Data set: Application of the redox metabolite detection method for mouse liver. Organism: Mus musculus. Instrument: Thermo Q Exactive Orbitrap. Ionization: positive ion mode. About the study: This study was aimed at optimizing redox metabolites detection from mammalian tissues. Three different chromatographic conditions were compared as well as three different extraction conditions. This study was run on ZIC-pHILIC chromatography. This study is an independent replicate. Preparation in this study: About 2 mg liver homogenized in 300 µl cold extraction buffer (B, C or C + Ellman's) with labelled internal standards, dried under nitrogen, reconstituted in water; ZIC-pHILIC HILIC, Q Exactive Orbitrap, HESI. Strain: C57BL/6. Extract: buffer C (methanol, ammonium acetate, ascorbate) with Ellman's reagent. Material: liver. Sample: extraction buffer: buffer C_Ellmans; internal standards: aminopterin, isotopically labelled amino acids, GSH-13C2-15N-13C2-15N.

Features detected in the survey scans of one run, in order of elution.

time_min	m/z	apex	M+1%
6.79	175.023	8.0e4	-
6.79	601.523	3.2e4	-
6.79	122.060	2.9e4	-
6.79	170.118	2.8e4	-
6.79	510.311	2.2e4	-
6.82	282.119	7.3e4	-
6.82	214.191	3.2e4	-
6.82	557.246	2.8e4	-
6.82	334.338	2.7e4	-
6.82	101.107	2.6e4	-
6.82	180.102	2.4e4	-
6.84	322.258	3.1e4	-
6.84	197.154	2.9e4	-
6.84	180.044	2.3e4	-
6.84	167.082	2.2e4	-
6.84	378.357	2.1e4	-
6.84	183.138	2.0e4	-
6.87	197.005	7.2e4	-
6.87	188.128	5.8e4	-
6.87	160.097	4.1e4	-
6.87	611.184	4.0e4	-
6.87	218.987	3.4e4	-
6.87	283.957	3.0e4	-
6.87	125.107	2.9e4	-
6.89	148.097	1.5e5	-
6.89	127.050	9.1e4	-
6.89	175.071	6.2e4	-
6.89	185.165	5.1e4	-
6.89	159.138	4.0e4	-
6.89	252.159	3.5e4	-
6.89	159.149	3.2e4	-
6.89	452.394	2.9e4	-
6.89	600.468	2.2e4	-
6.89	376.059	2.1e4	-
6.89	336.105	2.1e4	-
6.89	188.176	2.0e4	-
6.92	158.045	4.4e4	-
6.92	244.079	4.1e4	-
6.92	197.053	3.5e4	-
6.92	456.163	2.8e4	-
6.92	162.929	2.2e4	-
6.92	127.112	2.1e4	-
6.94	302.160	8.2e4	-
6.94	616.176	6.0e4	-
6.94	185.092	2.9e4	-
6.94	278.269	2.9e4	-
6.94	279.180	2.3e4	-
6.94	317.149	2.3e4	-
6.94	96.044	2.1e4	-
6.94	338.341	2.0e4	-
6.97	435.300	6.9e4	41
6.97	304.102	6.6e4	-
6.97	173.056	4.3e4	-
6.97	234.918	3.9e4	-
6.97	425.287	2.2e4	-
6.97	230.175	2.0e4	-
6.99	368.094	6.9e4	-
6.99	549.413	3.5e4	-
6.99	355.284	3.2e4	-
6.99	168.138	3.0e4	-
6.99	305.303	2.8e4	-
6.99	277.237	2.6e4	-
6.99	153.128	2.4e4	-
6.99	537.355	2.3e4	-
6.99	444.405	2.2e4	-
6.99	212.165	2.1e4	-
6.99	187.133	2.1e4	-
6.99	418.157	2.0e4	-
6.99	822.753	1.8e4	-
7.02	521.382	7.0e4	-
7.02	162.050	4.9e4	-
7.02	172.141	2.8e4	-
7.02	617.179	2.7e4	-
7.02	337.143	1.9e4	-
7.04	126.091	2.4e4	-
7.04	112.087	2.2e4	-
7.04	496.421	2.0e4	-
7.04	240.180	2.0e4	-
7.07	243.965	5.7e4	-
7.07	77.091	4.5e4	-
7.07	221.074	2.9e4	-
7.07	300.202	2.5e4	-
7.09	244.933	3.7e4	-
7.09	84.044	2.8e4	-
7.09	322.910	2.3e4	-
7.09	658.509	2.2e4	-
7.12	202.043	2.7e4	-
7.12	332.170	2.5e4	-
7.12	404.236	2.3e4	-
7.12	135.081	2.2e4	-
7.12	82.014	2.1e4	-
7.12	195.138	1.8e4	-
7.14	520.436	4.9e4	-
7.14	270.217	3.9e4	-
7.14	322.055	3.3e4	-
7.14	509.324	2.4e4	-
7.14	439.382	2.1e4	-
7.14	304.205	2.0e4	-
7.17	306.081	9.6e4	-
7.17	188.054	3.4e4	-
7.17	288.203	3.2e4	-
7.17	234.983	2.5e4	-
7.17	227.114	2.4e4	-
7.20	152.057	9.5e4	-
7.20	263.076	4.5e4	-
7.20	665.465	2.6e4	-
7.20	230.006	2.4e4	-
7.20	166.086	2.4e4	-
7.22	284.099	1.3e5	-
7.22	808.146	7.3e4	-
7.22	348.070	4.4e4	-
7.22	439.101	2.7e4	-
7.22	156.102	2.6e4	-
7.22	109.101	2.5e4	-
7.25	139.018	1.2e5	-
7.25	824.148	3.0e4	-
7.25	262.165	2.8e4	-
7.25	457.112	2.2e4	-
7.27	150.998	6.9e4	-
7.27	885.134	5.8e4	-
7.27	141.091	4.4e4	-
7.27	477.398	3.4e4	-
7.27	550.218	2.9e4	-
7.27	220.178	2.7e4	-
7.27	222.098	2.7e4	-
7.27	235.154	2.7e4	-
7.27	180.045	2.3e4	-
7.30	257.124	4.6e4	-
7.30	202.922	3.3e4	-
7.30	217.107	3.1e4	-
7.30	180.160	2.7e4	-
7.30	193.159	2.5e4	-
7.30	256.175	2.3e4	-
7.30	167.082	2.1e4	-
7.30	149.014	2.0e4	-
7.30	127.112	1.9e4	-
7.32	240.109	1.6e5	-
7.32	166.072	1.6e5	-
7.32	208.045	1.3e5	-
7.32	253.103	9.8e4	-
7.32	144.928	7.3e4	-
7.32	90.091	6.7e4	-
7.32	182.190	4.7e4	-
7.32	241.117	4.2e4	-
7.32	303.082	3.9e4	-
7.32	192.123	3.3e4	-
7.32	358.201	3.3e4	-
7.32	218.139	3.0e4	-
7.32	238.180	2.8e4	-
7.32	535.265	2.7e4	-
7.32	191.111	2.7e4	-
7.32	239.128	2.7e4	-
7.32	601.523	2.6e4	-
7.32	112.087	2.5e4	-
7.32	439.382	2.5e4	-
7.32	200.201	2.1e4	-
7.32	158.190	2.0e4	-
7.35	115.123	1.1e5	-
7.35	252.009	7.2e4	-
7.35	264.107	2.8e4	-
7.35	167.154	2.2e4	-
7.35	300.201	1.8e4	-
7.37	116.074	3.4e4	-
7.37	162.929	2.0e4	-
7.40	155.043	5.7e4	-
7.40	144.029	5.2e4	-
7.40	160.035	3.3e4	-
7.40	142.086	2.8e4	-
7.40	405.300	2.7e4	-
7.42	70.065	1.3e5	-
7.42	133.061	1.2e5	-
7.42	115.050	8.2e4	-
7.42	145.099	7.4e4	-
7.42	262.091	6.0e4	-
7.42	159.065	5.3e4	-
7.42	75.076	5.2e4	-
7.42	242.125	4.6e4	-
7.42	162.998	4.5e4	-
7.42	90.055	4.0e4	-
7.42	197.154	3.2e4	-
7.42	287.222	3.0e4	-
7.42	168.946	3.0e4	-
7.42	234.149	2.8e4	-
7.42	247.227	2.7e4	-
7.42	217.082	2.7e4	-
7.42	140.082	2.4e4	-
7.42	180.102	2.3e4	-
7.45	147.044	6.0e4	-
7.45	121.081	5.9e4	-
7.45	493.350	5.6e4	-
7.45	226.045	4.9e4	-
7.45	314.181	4.9e4	-
7.45	556.082	4.7e4	-
7.45	400.146	3.3e4	-
7.47	588.110	6.2e4	-
7.47	119.049	5.5e4	-
7.47	172.097	3.9e4	-
7.47	331.144	3.5e4	-
7.47	194.175	3.1e4	-
7.47	348.091	3.1e4	-
7.47	448.350	3.0e4	-
7.47	101.107	2.9e4	-
7.47	91.054	2.8e4	-
7.47	123.081	2.1e4	-
7.50	323.038	1.5e5	-
7.50	123.044	1.1e5	-
7.50	174.085	1.0e5	-
7.50	145.100	8.5e4	-
7.50	208.075	3.8e4	-
7.50	125.096	3.0e4	-
7.50	170.118	2.5e4	-
7.50	617.179	2.4e4	-
7.52	119.086	1.1e5	-
7.52	189.123	9.7e4	-
7.52	175.058	6.4e4	-
7.52	123.117	3.7e4	-
7.52	273.253	2.6e4	-
7.52	178.131	2.5e4	-
7.52	156.102	2.3e4	-
7.55	329.047	1.0e5	-
7.55	152.071	4.7e4	-
7.55	277.040	3.7e4	-
7.55	171.096	3.3e4	-
7.55	277.180	3.2e4	-
7.55	127.075	3.2e4	-
7.55	237.967	2.8e4	-
7.55	196.126	2.2e4	-
7.57	210.089	6.0e4	-
7.57	156.029	3.2e4	-
7.57	191.105	2.9e4	-
7.57	450.023	2.8e4	-
7.57	130.068	2.8e4	-
7.57	314.146	2.6e4	-
7.57	135.080	2.1e4	-
7.60	197.975	1.2e5	-
7.60	256.093	8.6e4	-
7.60	449.039	7.2e4	-
7.60	118.123	5.3e4	-
7.60	111.055	2.4e4	-
7.60	213.949	2.3e4	-
7.60	273.961	1.9e4	-
7.62	218.113	1.4e5	-
7.62	139.018	1.0e5	-
7.62	103.956	2.7e4	-
7.65	169.134	4.1e4	-
7.65	159.149	2.3e4	-
7.67	139.075	3.4e4	-
7.67	275.258	2.6e4	-
7.67	96.044	2.1e4	-
7.70	189.087	1.4e5	-
7.70	122.081	5.6e4	-
7.70	156.150	4.7e4	-
7.70	171.076	3.6e4	-
7.70	169.122	3.5e4	-
7.70	752.514	2.5e4	-
7.72	191.128	2.8e4	-
7.75	132.102	8.9e4	-
7.75	276.144	8.1e4	-
7.75	422.028	7.7e4	-
7.75	170.964	6.8e4	-
7.75	229.154	4.4e4	-
7.75	234.982	3.2e4	-
7.75	312.977	3.1e4	-
7.75	208.133	2.6e4	-
7.75	148.097	2.1e4	-
7.77	161.092	1.6e5	-
7.77	213.000	3.3e4	-
7.77	220.199	2.5e4	-
7.77	300.201	2.0e4	-
7.80	418.157	1.6e5	19
7.80	224.084	1.2e5	-
7.80	226.080	5.0e4	-
7.80	207.057	4.9e4	-
7.80	580.322	3.6e4	-
7.80	125.015	3.4e4	-
7.80	260.197	3.1e4	-
7.80	180.102	3.1e4	-
7.80	169.086	2.6e4	-
7.80	231.159	2.5e4	-
7.80	759.221	2.2e4	-
7.82	371.113	1.3e5	-
7.82	148.982	6.2e4	-
7.82	154.134	5.0e4	-
7.82	377.031	4.7e4	-
7.82	266.962	4.2e4	-
7.82	191.111	3.4e4	-
7.82	378.357	2.7e4	-
7.82	326.378	2.5e4	-
7.85	395.017	1.2e5	-
7.85	224.977	6.3e4	-
7.85	166.086	3.2e4	-
7.85	170.129	2.7e4	-
7.87	184.073	8.1e4	-
7.87	185.092	3.0e4	-
7.87	190.144	2.6e4	-
7.87	187.133	2.6e4	-
7.87	126.066	2.5e4	-
7.87	111.117	2.0e4	-
7.90	243.108	1.3e5	-
7.90	137.046	1.2e5	-
7.90	203.066	9.4e4	-
7.90	249.108	8.2e4	-
7.90	332.170	4.9e4	-
7.90	173.092	4.3e4	-
7.90	423.012	3.6e4	-
7.90	752.514	2.8e4	-
7.90	159.157	2.6e4	-
7.90	333.299	2.4e4	-
7.90	127.087	2.3e4	-
7.92	162.122	9.3e4	-
7.92	287.221	3.3e4	-
7.92	260.074	2.9e4	-
7.92	354.125	2.6e4	-
7.92	127.112	2.5e4	-
7.92	172.141	2.5e4	-
7.92	144.175	2.3e4	-
7.95	163.110	1.3e5	-
7.95	183.162	1.2e5	-
7.95	307.095	7.1e4	-
7.95	162.057	6.7e4	-
7.95	162.100	5.0e4	-
7.95	162.124	4.2e4	-
7.95	225.048	3.7e4	-
7.95	288.144	3.4e4	-
7.95	408.114	3.3e4	-
7.95	74.079	2.4e4	-
7.95	279.180	2.2e4	-
7.95	140.082	2.1e4	-
7.97	162.167	7.2e4	-
7.97	367.022	6.1e4	-
7.97	320.009	5.1e4	-
7.97	284.982	4.0e4	-
7.97	185.056	3.9e4	-
7.97	244.129	3.5e4	-
7.97	211.019	3.4e4	-
7.97	277.180	3.4e4	-
7.97	405.300	2.9e4	-
7.97	426.210	2.8e4	-
7.97	112.076	2.8e4	-
7.97	87.092	2.2e4	-
8.00	167.154	4.4e4	-
8.00	131.118	3.3e4	-
8.00	80.948	2.9e4	-
8.00	125.037	2.5e4	-
8.02	339.264	1.2e5	-
8.02	832.113	4.0e4	-
8.02	233.175	3.5e4	-
8.02	183.102	3.3e4	-
8.02	404.236	3.2e4	-
8.02	238.967	3.0e4	-
8.02	685.202	2.9e4	-
8.02	355.284	2.9e4	-
8.02	300.994	2.8e4	-
8.02	166.053	2.8e4	-
8.02	684.612	2.4e4	-
8.05	323.012	1.4e5	-
8.05	183.149	1.4e5	-
8.05	247.129	1.4e5	-
8.05	198.089	1.0e5	-
8.05	144.102	9.6e4	-
8.05	197.090	7.0e4	-
8.05	141.139	6.2e4	-
8.05	321.001	4.0e4	-
8.05	190.119	3.7e4	-
8.05	173.021	3.3e4	-
8.05	320.170	3.3e4	-
8.05	429.092	3.2e4	-
8.05	155.045	3.1e4	-
8.05	166.086	2.8e4	-
8.05	270.217	2.7e4	-
8.05	169.086	2.6e4	-
8.05	339.027	2.3e4	-
8.05	123.080	2.3e4	-
8.07	274.187	8.5e4	-
8.07	362.969	7.7e4	-
8.07	596.217	5.9e4	-
8.07	185.159	4.4e4	-
8.07	198.113	4.1e4	-
8.07	173.154	3.1e4	-
8.07	156.102	2.8e4	-
8.07	464.144	2.8e4	-
8.07	185.117	2.8e4	-
8.07	220.199	2.5e4	-
8.07	157.122	2.4e4	-
8.07	489.361	2.3e4	-
8.07	601.522	2.2e4	-
8.07	234.982	2.1e4	-
8.07	103.131	2.0e4	-
8.10	394.033	4.8e4	-
8.10	280.162	3.4e4	-
8.10	143.040	3.3e4	-
8.10	105.074	3.2e4	-
8.10	594.030	2.9e4	-
8.10	448.350	2.6e4	-
8.10	305.171	2.5e4	-
8.10	122.096	2.2e4	-
8.12	131.082	7.9e4	-
8.12	241.100	3.6e4	-
8.12	142.086	2.3e4	-
8.15	291.021	5.8e4	-
